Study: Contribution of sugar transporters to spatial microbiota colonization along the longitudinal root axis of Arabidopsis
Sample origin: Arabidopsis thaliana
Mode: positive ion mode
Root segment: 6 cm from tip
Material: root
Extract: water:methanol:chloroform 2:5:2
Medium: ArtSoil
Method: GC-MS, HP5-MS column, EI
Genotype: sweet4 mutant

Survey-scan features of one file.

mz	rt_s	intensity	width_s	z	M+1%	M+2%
419.2	974	2.0e3	2	1	39	27
157.0	974	1.9e3	2	-	-	-
203.1	974	1.6e3	2	-	-	-
133.0	975	1.1e4	2	-	-	-
129.0	975	1.1e4	2	-	-	-
432.2	975	9.8e3	2	-	-	-
367.1	975	9.3e3	2	1	30	25
103.0	975	9.0e3	3	-	-	-
320.1	975	8.9e3	2	-	-	-
433.2	975	8.5e3	2	1	42	21
291.1	975	6.4e3	2	-	-	-
205.0	975	5.8e3	2	-	-	-
507.2	975	3.8e3	2	1	47	26
143.0	975	2.8e3	2	-	-	-
206.1	975	2.7e3	2	-	-	-
230.1	975	2.6e3	2	-	-	-
292.1	975	2.5e3	2	-	-	-
134.0	975	2.4e3	4	-	-	-
243.1	975	2.2e3	2	-	-	-
177.0	975	1.6e3	3	-	-	-
135.0	975	1.5e3	3	-	-	-
215.0	975	1.4e3	2	-	-	-
221.1	975	1.1e4	3	-	-	-
393.2	975	4.3e3	2	-	-	-
293.1	975	3.8e3	2	1	32	-
222.0	975	3.4e3	2	-	-	-
161.0	975	1.6e3	2	-	-	-
281.0	976	1.0e4	2	1	30	20
223.0	976	2.0e3	3	-	-	-
429.1	976	3.4e3	2	1	41	-
341.0	976	3.2e3	3	-	-	-
415.0	976	2.1e3	2	-	-	-
295.0	976	1.9e3	2	-	-	-
401.0	976	1.6e3	2	-	-	-
503.1	976	2.2e3	2	1	46	-
326.9	976	1.6e3	3	-	-	-
232.1	976	6.4e3	2	-	-	-
358.1	976	4.3e3	2	1	35	-
233.1	976	2.1e3	2	-	-	-
145.0	981	1.6e3	2	-	-	-
